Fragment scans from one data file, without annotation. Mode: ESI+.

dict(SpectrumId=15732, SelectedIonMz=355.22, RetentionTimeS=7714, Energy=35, ions=[(267.01, 27), (284.91, 100), (301.22, 8), (311.11, 7), (314.01, 10), (327.04, 15), (328.61, 7), (331.80, 16), (336.92, 13), (354.94, 20)])

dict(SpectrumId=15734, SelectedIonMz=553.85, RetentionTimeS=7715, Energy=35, ions=[(478.86, 38), (485.09, 43), (490.15, 36), (494.27, 50), (509.55, 78), (511.31, 47), (512.17, 84), (535.35, 100), (536.18, 57), (554.06, 66)])

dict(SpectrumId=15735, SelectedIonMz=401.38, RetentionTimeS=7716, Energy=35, ions=[(308.86, 49), (310.19, 61), (325.10, 26), (359.82, 54), (377.81, 100), (383.16, 73), (384.11, 35), (385.19, 27), (398.66, 26), (401.09, 68)])

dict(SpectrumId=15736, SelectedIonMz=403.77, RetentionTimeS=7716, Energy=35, ions=[(327.29, 33), (331.47, 32), (361.36, 30), (362.06, 43), (362.96, 34), (379.81, 100), (385.11, 81), (386.20, 56), (392.31, 27), (403.76, 53)])

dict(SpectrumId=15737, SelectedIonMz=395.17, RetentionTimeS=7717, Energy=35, ions=[(318.87, 31), (335.20, 42), (339.04, 30), (352.06, 40), (353.16, 30), (353.91, 42), (368.49, 42), (376.97, 100), (389.69, 31), (395.02, 73)])

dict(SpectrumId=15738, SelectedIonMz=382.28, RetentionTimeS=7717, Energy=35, ions=[(311.14, 67), (322.06, 31), (338.02, 30), (338.88, 26), (340.93, 100), (353.87, 44), (356.82, 27), (358.77, 74), (363.66, 33), (364.36, 30)])

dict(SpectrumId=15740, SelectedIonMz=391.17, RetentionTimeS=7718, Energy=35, ions=[(315.28, 29), (317.88, 21), (346.88, 43), (349.91, 40), (362.81, 28), (367.02, 22), (367.85, 51), (372.60, 29), (385.57, 22), (390.99, 100)])

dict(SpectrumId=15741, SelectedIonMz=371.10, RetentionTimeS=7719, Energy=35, ions=[(310.15, 47), (311.16, 27), (327.27, 38), (328.11, 34), (328.97, 36), (329.79, 40), (347.83, 87), (353.14, 35), (355.17, 100), (370.81, 50)])

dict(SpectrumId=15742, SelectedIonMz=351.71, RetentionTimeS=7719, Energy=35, ions=[(241.82, 11), (258.78, 10), (259.79, 17), (275.03, 8), (310.06, 100), (311.26, 9), (326.75, 9), (327.83, 68), (333.08, 14), (352.00, 8)])

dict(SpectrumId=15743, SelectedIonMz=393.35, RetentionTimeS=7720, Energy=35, ions=[(280.99, 43), (302.83, 76), (320.45, 42), (337.00, 100), (348.60, 44), (351.88, 94), (369.11, 39), (369.92, 45), (375.05, 58), (387.68, 45)])

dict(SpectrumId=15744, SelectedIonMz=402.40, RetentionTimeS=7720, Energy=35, ions=[(310.01, 29), (328.11, 18), (341.98, 24), (358.05, 20), (360.94, 46), (378.80, 100), (384.03, 64), (385.08, 21), (387.16, 29), (393.42, 22)])

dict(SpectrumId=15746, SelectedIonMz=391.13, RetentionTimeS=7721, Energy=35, ions=[(315.18, 56), (318.17, 41), (319.00, 28), (345.96, 30), (347.00, 63), (349.99, 51), (367.54, 81), (372.31, 33), (373.11, 71), (390.88, 100)])
